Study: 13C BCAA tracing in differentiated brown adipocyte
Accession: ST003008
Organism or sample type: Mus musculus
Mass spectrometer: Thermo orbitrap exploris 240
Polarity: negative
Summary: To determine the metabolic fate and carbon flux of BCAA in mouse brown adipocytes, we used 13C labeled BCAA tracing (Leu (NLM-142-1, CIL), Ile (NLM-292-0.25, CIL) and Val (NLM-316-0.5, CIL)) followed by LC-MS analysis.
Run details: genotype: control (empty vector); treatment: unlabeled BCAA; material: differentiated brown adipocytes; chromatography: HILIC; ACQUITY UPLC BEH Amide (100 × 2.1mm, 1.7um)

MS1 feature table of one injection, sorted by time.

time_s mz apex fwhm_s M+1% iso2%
398 173.9575 1.1e5 6 - -
398 159.0023 1.1e5 3 - -
398 207.0636 9.7e4 6 - -
398 232.9247 9.5e4 6 - -
398 114.0174 8.1e4 4 - -
398 313.9311 7.8e4 11 - -
399 194.9059 5.8e5 11 - -
399 235.9536 2.4e5 11 - -
399 196.9943 1.6e5 7 - -
399 316.0611 1.0e5 3 - -
400 145.0134 7.6e5 4 - -
400 246.0593 9.8e4 11 - -
400 112.9856 9.9e5 11 - -
400 99.0064 6.0e5 10 - -
400 302.0730 3.0e5 5 9 -
400 131.0463 1.2e5 3 - -
400 315.0809 1.2e5 11 - -
401 162.9824 1.8e5 14 - -
401 272.8833 7.9e4 11 - -
402 71.0503 8.0e5 3 4 -
402 248.9993 6.8e5 4 7 -
402 356.9811 3.2e5 3 - -
402 334.9999 2.9e5 3 - -
402 288.9919 2.8e5 4 7 -
402 331.0026 2.7e5 4 13 -
402 313.0179 2.3e5 3 - -
402 229.9919 2.0e5 3 - -
402 227.9368 1.9e5 3 - -
402 332.9922 1.8e5 2 - -
402 99.0087 1.8e5 4 - -
402 413.0051 1.7e5 4 14 -
402 370.9944 1.7e5 4 - -
402 438.9845 1.3e5 3 - -
402 116.0435 1.2e5 4 - -
402 344.9752 1.1e5 5 - -
402 436.9664 1.0e5 5 - -
402 452.9979 1.0e5 4 - -
402 354.9630 9.5e4 4 - -
402 518.9697 9.2e4 6 - -
402 245.0475 8.5e4 3 - -
402 495.0084 8.3e4 4 - -
403 155.0018 6.7e5 11 4 -
403 166.9961 6.6e5 6 5 -
403 335.0670 1.4e5 4 - -
403 278.0006 1.0e5 11 - -
403 175.0248 7.8e4 5 - -
404 179.0381 1.2e5 4 - -
404 228.0643 8.8e4 3 - -
405 164.0387 2.7e5 6 - -
406 241.0929 1.8e5 4 - -
406 113.0245 8.3e4 6 - -
406 169.0730 8.0e4 5 - -
407 161.0090 2.4e5 2 - -
407 308.0989 2.2e5 4 - -
407 189.0881 1.2e5 4 - -
408 112.9856 1.1e6 9 - -
408 291.1312 1.1e6 3 - -
408 155.0018 8.3e5 9 - -
408 395.1157 6.6e5 5 13 -
408 649.2154 6.5e5 3 - -
408 309.0682 4.3e5 8 10 -
408 335.0952 4.0e5 5 10 -
408 563.1674 3.5e5 3 18 -
408 128.0354 3.4e5 4 - -
408 154.0622 2.5e5 8 - -
408 817.2667 2.4e5 3 - -
408 477.1191 2.1e5 6 15 -
408 146.0590 2.0e5 4 - -
408 125.0357 1.7e5 4 - -
408 497.1380 1.5e5 3 - -
408 329.0872 1.5e5 3 - -
408 398.1539 1.0e5 5 - -
408 203.0205 9.8e4 6 - -
408 585.1493 9.2e4 4 - -
408 559.1224 7.8e4 6 - -
408 329.1329 7.8e4 6 - -
409 87.0087 4.9e5 8 6 -
409 319.0273 4.2e5 6 - -
409 215.1401 4.1e5 3 - -
409 503.1460 2.6e5 3 - -
409 417.0977 2.1e5 5 15 -
409 398.0903 1.6e5 3 - -
409 179.0381 1.3e5 4 11 -
409 130.9987 1.2e5 7 - -
409 731.2187 9.7e4 3 - -
409 314.1104 9.4e4 3 - -
409 665.1895 9.3e4 3 - -
409 671.1972 8.7e4 3 - -
409 371.0712 8.2e4 3 - -
409 249.0469 5.0e5 8 - -
409 197.0068 2.5e5 3 - -
409 283.0549 1.3e5 3 - -
409 499.1011 1.2e5 6 14 -
409 357.0763 1.0e5 6 - -
409 161.0568 8.0e4 3 - -
410 331.0501 2.3e5 8 12 -
410 391.0707 1.9e5 8 - -
410 286.1022 1.8e5 8 - -
410 289.0395 1.5e5 8 - -
410 413.0528 1.2e5 5 - -
